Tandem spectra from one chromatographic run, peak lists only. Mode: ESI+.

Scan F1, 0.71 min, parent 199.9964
peakList = [(138.9608, 10), (140.9610, 25), (150.9564, 10), (156.9630, 15), (158.9700, 38), (174.9747, 58), (175.9744, 9), (176.9808, 100), (177.9809, 12), (194.9901, 26)]

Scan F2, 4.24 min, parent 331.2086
peakList = [(272.8881, 2), (282.8935, 2), (290.8935, 4), (329.1912, 22), (331.2090, 100)]

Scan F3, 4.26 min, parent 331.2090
peakList = [(269.9165, 3), (329.1921, 19), (331.2088, 100)]

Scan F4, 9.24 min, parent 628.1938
peakList = [(223.0629, 55), (225.0422, 22), (281.0523, 13), (285.0092, 29), (299.0622, 52), (355.0699, 100), (356.0723, 35), (357.0700, 19), (359.0303, 21), (371.0995, 23)]

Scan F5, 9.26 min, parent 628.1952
peakList = [(223.0631, 67), (225.0426, 29), (285.0097, 42), (299.0619, 51), (300.0607, 15), (355.0696, 100), (356.0702, 41), (357.0675, 22), (359.0274, 27), (371.1002, 29)]

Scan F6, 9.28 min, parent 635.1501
peakList = [(301.0602, 4), (357.0656, 11), (358.0653, 3), (359.0658, 6), (633.1514, 100), (635.1473, 53)]

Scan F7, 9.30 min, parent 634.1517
peakList = [(223.0644, 15), (286.0133, 12), (287.0102, 15), (299.0649, 11), (301.0574, 15), (355.0694, 15), (356.0707, 16), (357.0671, 35), (358.0692, 15), (634.1533, 100)]

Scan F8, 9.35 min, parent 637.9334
peakList = [(87.0461, 41), (158.9619, 17), (635.1514, 100), (636.1425, 48)]

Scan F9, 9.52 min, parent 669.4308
peakList = [(87.0458, 12), (200.1198, 4), (669.4290, 100)]

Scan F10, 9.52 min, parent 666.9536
peakList = [(87.0442, 100), (203.1303, 20), (341.1988, 22)]

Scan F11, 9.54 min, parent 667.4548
peakList = [(87.0449, 100)]

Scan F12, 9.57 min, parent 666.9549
peakList = [(87.0454, 100)]

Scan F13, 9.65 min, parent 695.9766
peakList = [(87.0449, 100), (203.1301, 20), (261.1654, 15), (675.4475, 30), (675.9464, 16)]

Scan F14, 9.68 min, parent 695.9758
peakList = [(87.0449, 100), (200.1197, 10), (675.4410, 21), (675.9503, 10)]

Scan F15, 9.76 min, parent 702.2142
peakList = [(223.0638, 52), (285.0092, 31), (299.0621, 52), (355.0706, 100), (356.0686, 48), (359.0304, 52), (371.1014, 33), (429.0905, 28), (698.9532, 66), (699.4588, 24)]

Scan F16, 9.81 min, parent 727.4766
peakList = [(87.0442, 15), (203.1262, 7), (704.4668, 7), (704.9739, 4), (724.8140, 4), (725.1574, 8), (725.4726, 6), (725.8167, 9), (727.4751, 100)]

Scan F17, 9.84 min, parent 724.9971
peakList = [(87.0451, 100), (200.1228, 17), (203.1264, 12), (341.1969, 11), (704.9727, 12)]

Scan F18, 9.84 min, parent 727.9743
peakList = [(87.0452, 18), (145.0865, 5), (203.1268, 6), (229.1439, 3), (533.3298, 3), (591.3661, 4), (724.8064, 5), (725.1497, 5), (725.8168, 5), (727.9757, 100)]

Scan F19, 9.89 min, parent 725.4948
peakList = [(87.0452, 100), (203.1251, 42), (261.1665, 23), (704.4943, 19)]

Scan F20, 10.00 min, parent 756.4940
peakList = [(87.0448, 21), (145.0859, 3), (200.1247, 3), (203.1292, 7), (229.1422, 4), (417.2425, 4), (733.4953, 4), (733.9875, 3), (756.4951, 100)]

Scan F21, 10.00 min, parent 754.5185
peakList = [(87.0452, 100), (117.0924, 15), (203.1270, 39)]

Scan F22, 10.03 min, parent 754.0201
peakList = [(87.0458, 100), (200.1170, 12), (203.1271, 33), (475.2940, 15)]

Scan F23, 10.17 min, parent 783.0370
peakList = [(87.0443, 100), (200.1230, 21), (203.1297, 31), (229.1426, 20), (261.1701, 22), (319.2079, 15), (475.2796, 15), (762.5153, 26)]

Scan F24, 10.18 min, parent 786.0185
peakList = [(87.0453, 15), (145.0834, 2), (200.1224, 2), (203.1276, 6), (261.1720, 3), (533.3267, 2), (762.5093, 3), (763.0151, 3), (783.5367, 3), (786.0165, 100)]

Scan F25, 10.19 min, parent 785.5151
peakList = [(87.0454, 18), (88.0493, 3), (145.0841, 3), (200.1188, 3), (203.1279, 6), (533.3257, 3), (762.5205, 3), (782.1913, 3), (783.1875, 6), (785.5150, 100)]

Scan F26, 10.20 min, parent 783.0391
peakList = [(87.0462, 100), (145.0873, 31), (175.1307, 17), (203.1293, 43), (261.1722, 17), (781.1920, 66)]

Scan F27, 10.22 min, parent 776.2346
peakList = [(223.0638, 28), (225.0394, 14), (285.0100, 18), (299.0605, 47), (355.0700, 100), (356.0681, 31), (357.0693, 22), (359.0274, 32), (371.1023, 31), (429.0908, 28)]

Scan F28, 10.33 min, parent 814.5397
peakList = [(87.0455, 12), (145.0861, 2), (200.1243, 3), (203.1288, 8), (261.1748, 2), (791.5269, 3), (812.5648, 3), (814.5371, 100)]

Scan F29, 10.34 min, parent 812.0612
peakList = [(87.0458, 100), (101.0957, 15), (117.0903, 36), (145.0877, 24), (203.1268, 68), (812.0674, 21)]

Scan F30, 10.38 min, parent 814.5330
peakList = [(87.0465, 13), (145.0827, 5), (200.1214, 5), (203.1277, 6), (258.1594, 4), (649.4249, 4), (792.0429, 4), (812.0480, 4), (814.5353, 100)]

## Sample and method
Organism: Mus musculus
MS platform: maXis
Preparation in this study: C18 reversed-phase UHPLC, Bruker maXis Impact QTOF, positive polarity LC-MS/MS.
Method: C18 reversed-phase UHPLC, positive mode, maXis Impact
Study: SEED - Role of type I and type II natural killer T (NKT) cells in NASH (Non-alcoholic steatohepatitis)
